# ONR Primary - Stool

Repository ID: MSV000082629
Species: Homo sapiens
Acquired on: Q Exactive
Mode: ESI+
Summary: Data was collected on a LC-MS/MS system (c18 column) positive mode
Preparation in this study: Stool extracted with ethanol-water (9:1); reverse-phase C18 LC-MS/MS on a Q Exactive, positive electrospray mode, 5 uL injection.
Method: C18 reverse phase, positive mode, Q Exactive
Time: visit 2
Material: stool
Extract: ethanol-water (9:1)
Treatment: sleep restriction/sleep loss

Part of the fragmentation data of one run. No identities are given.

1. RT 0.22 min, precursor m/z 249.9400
MZ	rel_int [%]
119.019	17
129.003	57
130.004	14
131.019	17
143.019	44
144.020	12
147.014	100
148.015	25
155.019	35
159.014	22
161.030	29
171.014	24
173.030	42
177.024	21
189.024	31
190.026	12
193.947	19
221.051	11
221.943	21
231.926	34
232.926	13
249.937	54

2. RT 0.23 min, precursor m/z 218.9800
MZ	rel_int [%]
84.960	7
98.975	1
102.970	1
116.986	1
128.986	1
129.003	1
134.999	3
146.996	1
147.014	1
153.010	1
162.994	3
172.978	2
182.962	1
190.989	19
191.989	2
200.973	12
201.973	2
208.964	1
218.984	100

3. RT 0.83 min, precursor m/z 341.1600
MZ	rel_int [%]
154.940	5
217.075	10
267.981	5
341.157	100

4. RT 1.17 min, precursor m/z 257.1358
MZ	rel_int [%]
63.026	2
140.068	27
239.125	13
257.135	100

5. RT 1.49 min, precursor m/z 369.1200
MZ	rel_int [%]
86.904	20
120.080	20
196.912	22
264.061	100

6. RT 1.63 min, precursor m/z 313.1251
MZ	rel_int [%]
102.019	5
119.118	5
151.039	23
196.097	5
313.124	100

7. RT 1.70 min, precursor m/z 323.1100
MZ	rel_int [%]
137.055	6
217.792	7
269.765	8
305.136	13
323.110	100

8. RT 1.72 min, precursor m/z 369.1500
MZ	rel_int [%]
105.008	8
124.985	9
171.123	9
271.001	10
369.148	100

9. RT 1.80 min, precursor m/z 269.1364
MZ	rel_int [%]
130.860	6
240.798	6
269.135	100

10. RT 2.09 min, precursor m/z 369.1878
MZ	rel_int [%]
78.081	1
316.932	2
351.180	2
369.189	100

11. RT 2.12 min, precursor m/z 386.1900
MZ	rel_int [%]
224.029	25
233.068	23
367.212	31
386.185	100

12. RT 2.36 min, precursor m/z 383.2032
MZ	rel_int [%]
168.185	2
365.155	3
365.195	3
383.205	100

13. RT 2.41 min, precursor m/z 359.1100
MZ	rel_int [%]
67.995	3
162.029	26
353.176	4
359.110	100

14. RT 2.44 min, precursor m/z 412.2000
MZ	rel_int [%]
74.921	7
142.964	7
197.882	7
284.271	7
412.201	100

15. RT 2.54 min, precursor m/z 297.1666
MZ	rel_int [%]
69.034	1
71.049	1
95.049	1
99.044	1
109.064	1
125.096	1
149.096	1
163.074	1
165.052	1
181.084	1
223.094	1
237.090	1
265.107	1
279.121	1
279.155	1
297.166	100

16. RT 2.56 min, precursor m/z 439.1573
MZ	rel_int [%]
123.044	10
167.071	8
183.065	12
439.156	100

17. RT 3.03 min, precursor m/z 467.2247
MZ	rel_int [%]
106.080	5
137.059	4
151.039	8
378.219	5
467.222	100

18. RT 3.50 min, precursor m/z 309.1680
MZ	rel_int [%]
81.070	12
93.070	11
95.086	10
99.044	14
99.080	13
107.085	13
109.065	14
121.101	15
123.080	17
125.059	16
125.096	12
135.080	10
139.075	16
149.096	10
161.096	10
163.111	9
165.091	9
205.122	10
223.132	11
291.158	15
291.195	13
309.167	100

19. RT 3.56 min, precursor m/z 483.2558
MZ	rel_int [%]
99.044	65
123.042	89
123.081	48
125.096	51
128.929	45
131.049	50
137.015	47
163.112	60
165.089	72
181.048	53
238.787	46
281.136	69
294.069	48
367.174	56
455.784	66
465.244	100

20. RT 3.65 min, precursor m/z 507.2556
MZ	rel_int [%]
52.900	40
71.993	38
93.070	46
99.080	48
101.963	46
109.064	68
109.101	51
121.065	100
123.080	72
125.060	49
125.096	81
127.112	63
133.101	51
135.081	59
147.117	68
149.096	72
181.049	79
193.159	69
202.165	43
273.964	44
288.218	44
489.242	52

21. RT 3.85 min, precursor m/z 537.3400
MZ	rel_int [%]
59.050	57
71.049	57
85.065	52
95.050	48
95.085	60
97.065	66
99.080	55
107.085	71
109.065	81
109.101	49
119.086	71
121.065	63
121.101	65
123.081	49
125.096	79
137.059	100
141.091	51
153.091	51
155.107	63
181.049	64
189.089	60
314.690	53
